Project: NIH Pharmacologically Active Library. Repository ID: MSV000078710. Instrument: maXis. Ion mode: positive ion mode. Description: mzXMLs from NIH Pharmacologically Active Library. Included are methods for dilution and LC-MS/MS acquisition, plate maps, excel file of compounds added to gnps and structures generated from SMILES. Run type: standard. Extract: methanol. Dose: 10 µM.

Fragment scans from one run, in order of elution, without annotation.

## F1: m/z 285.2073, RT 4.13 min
m/e	54.975	95.092	103.054	111.069	135.040	136.073	137.082	151.106	152.109	154.078	168.138	173.898	209.127	258.286	263.167	264.166	277.189	278.197
height	146	136	195	999	139	162	159	215	268	169	139	162	261	169	159	139	367	146

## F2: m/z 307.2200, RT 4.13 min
m/e	111.064	135.100	138.092	157.020	164.106	166.083	177.137	178.126	184.204	193.040	194.079	194.148	196.175	204.126	210.149	211.153	277.204	291.209
height	423	264	264	276	423	288	329	999	276	364	359	300	300	323	558	300	770	447

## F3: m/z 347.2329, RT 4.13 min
m/e	118.065	132.046	137.860	143.095	146.903	148.051	150.095	152.904	155.107	162.090	191.101	220.154	237.160	240.187	269.050	313.918	314.850	347.228
height	240	284	204	395	278	271	284	271	999	204	204	204	284	302	222	314	265	370

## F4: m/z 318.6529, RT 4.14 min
m/e	103.050	112.968	137.085	144.876	151.023	151.093	155.070	202.109	217.000	230.007	234.987	247.030	247.149	270.189	277.877	291.200	293.093	305.219
height	339	371	355	363	388	446	396	719	429	528	413	347	388	850	363	999	396	949

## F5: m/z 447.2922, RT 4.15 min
m/e	130.048	170.077	193.129	195.084	197.102	219.145	223.096	273.166	294.806	308.693	312.020	335.186	338.883	362.908	386.174	415.111	445.258	447.288
height	221	189	198	160	240	278	217	174	165	179	226	278	269	212	170	174	179	999

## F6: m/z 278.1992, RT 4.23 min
m/e	92.904	103.052	111.069	112.111	119.947	136.077	140.007	146.045	152.108	163.123	166.121	193.990	209.131	211.844	244.848	267.153	273.173	275.176
height	329	329	999	348	335	677	303	341	512	303	348	278	291	398	303	594	348	322

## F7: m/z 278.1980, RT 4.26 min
m/e	90.957	111.032	111.069	112.113	134.097	136.077	137.085	150.089	152.110	154.120	166.119	209.012	231.089	240.104	242.227	249.159	262.161	267.147
height	156	126	999	153	120	135	417	147	264	256	194	150	138	126	132	162	247	235

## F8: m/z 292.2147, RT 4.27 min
m/e	103.050	111.067	122.062	124.076	136.075	151.096	152.105	154.117	164.137	209.131	254.119	262.166	263.173	277.190	278.191	284.702	290.194	292.211
height	160	999	194	187	281	187	214	180	157	170	154	184	414	421	187	187	174	331

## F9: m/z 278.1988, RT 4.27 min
m/e	98.100	103.143	111.067	136.864	137.081	142.978	144.166	151.101	152.109	162.169	174.947	205.151	209.127	216.932	219.187	238.116	263.161	276.171
height	207	179	999	161	165	217	161	217	291	168	161	161	238	179	172	172	165	172

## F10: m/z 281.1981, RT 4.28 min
m/e	103.054	105.127	111.067	120.085	151.091	152.108	166.129	184.120	189.027	202.088	209.153	210.092	238.122	247.177	263.167	267.147	272.870	276.194
height	659	560	483	604	615	516	483	483	538	582	516	582	999	560	834	736	966	494

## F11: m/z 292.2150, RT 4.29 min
m/e	103.054	111.069	112.113	121.051	130.075	135.082	136.074	137.084	138.092	151.103	152.107	167.007	168.143	263.173	264.169	267.144	277.192	287.140
height	221	999	262	184	214	197	265	411	177	309	350	207	228	289	214	187	262	184

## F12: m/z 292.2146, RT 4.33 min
m/e	99.134	109.090	111.069	123.098	138.091	151.092	152.106	176.922	177.147	182.162	196.206	209.136	218.983	248.217	256.743	257.966	276.194	290.190
height	457	478	999	500	510	617	457	701	414	627	414	446	468	553	446	425	872	478
